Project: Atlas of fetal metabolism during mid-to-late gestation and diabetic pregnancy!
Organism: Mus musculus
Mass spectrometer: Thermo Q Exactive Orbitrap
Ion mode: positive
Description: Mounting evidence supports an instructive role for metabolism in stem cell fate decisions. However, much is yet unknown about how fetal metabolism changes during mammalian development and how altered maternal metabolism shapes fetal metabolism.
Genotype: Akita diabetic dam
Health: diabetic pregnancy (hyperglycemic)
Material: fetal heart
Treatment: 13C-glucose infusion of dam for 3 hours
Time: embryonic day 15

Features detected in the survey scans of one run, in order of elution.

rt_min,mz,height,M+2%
10.76,354.026,1.6e4,-
10.76,299.014,1.5e4,-
10.76,316.951,1.4e4,-
10.76,240.915,1.3e4,-
10.76,240.957,1.3e4,-
10.76,318.892,1.3e4,-
10.76,259.021,1.1e4,-
10.76,201.160,9.4e3,-
10.76,297.907,8.5e3,-
10.76,202.997,8.3e3,-
10.76,236.985,7.2e3,-
10.76,180.894,7.1e3,-
10.76,178.986,6.6e3,-
10.76,208.982,5.2e3,-
10.76,215.157,4.8e3,-
10.81,185.129,1.9e5,-
10.81,444.031,6.8e4,-
10.81,528.941,2.0e4,-
10.81,466.013,1.6e4,-
10.81,523.972,1.6e4,-
10.81,563.949,1.6e4,-
10.81,627.201,1.1e4,-
10.81,797.193,9.4e3,-
10.81,357.231,8.6e3,-
10.81,262.238,6.6e3,-
10.81,129.066,5.0e3,-
10.87,210.061,1.1e5,-
10.87,230.990,7.5e4,-
10.87,157.170,5.2e4,-
10.87,238.092,1.7e4,-
10.87,616.177,1.6e4,-
10.87,296.097,1.4e4,-
10.87,193.034,1.2e4,-
10.87,561.969,7.2e3,-
10.87,522.931,5.8e3,-
10.87,113.071,5.6e3,-
10.87,200.128,5.2e3,-
10.93,236.998,6.2e4,-
10.93,368.041,5.0e4,-
10.93,297.057,3.2e4,-
10.93,256.030,2.0e4,-
10.93,228.170,1.8e4,-
10.93,229.154,1.5e4,-
10.93,357.226,1.4e4,-
10.93,313.034,1.4e4,-
10.93,274.040,1.2e4,-
10.93,340.222,1.1e4,-
10.93,272.007,1.1e4,-
10.93,174.160,1.0e4,-
10.93,177.957,9.3e3,-
10.93,264.071,9.1e3,-
10.93,152.071,7.3e3,-
10.99,606.084,3.9e4,-
10.99,390.023,2.3e4,-
10.99,385.067,2.0e4,-
10.99,278.012,1.4e4,-
10.99,258.980,1.0e4,-
10.99,252.972,9.4e3,-
10.99,198.905,8.2e3,-
10.99,293.989,8.2e3,-
10.99,628.066,7.9e3,-
10.99,334.975,7.6e3,-
10.99,195.968,7.6e3,-
10.99,176.924,6.6e3,-
10.99,356.956,6.3e3,-
10.99,183.149,5.9e3,-
11.05,341.003,6.6e4,-
11.05,344.185,2.7e4,-
11.05,133.114,1.6e4,-
11.05,133.092,1.1e4,-
11.05,207.134,1.1e4,-
11.05,133.093,1.0e4,-
11.05,347.023,7.5e3,-
11.05,70.066,7.0e3,-
11.05,205.004,5.6e3,-
11.05,344.013,5.5e3,-
11.05,300.983,5.2e3,-
11.10,115.087,1.5e5,-
11.10,155.079,4.3e4,-
11.10,362.985,3.6e4,-
11.10,163.108,3.1e4,-
11.10,322.992,2.9e4,-
11.10,505.976,1.5e4,-
11.10,384.967,1.3e4,-
11.10,177.061,1.2e4,-
11.10,134.094,1.1e4,-
11.10,297.916,1.1e4,-
11.10,300.891,9.9e3,-
11.10,316.961,6.6e3,-
11.17,483.992,5.8e4,-
11.17,260.010,1.4e4,-
11.17,243.158,6.9e3,-
11.17,136.076,5.8e3,-
11.17,232.118,5.0e3,-
11.22,189.135,1.3e5,-
11.22,158.922,2.0e4,-
11.22,262.907,1.6e4,-
11.22,306.093,1.4e4,-
11.22,398.213,1.2e4,-
11.22,280.984,5.8e3,-
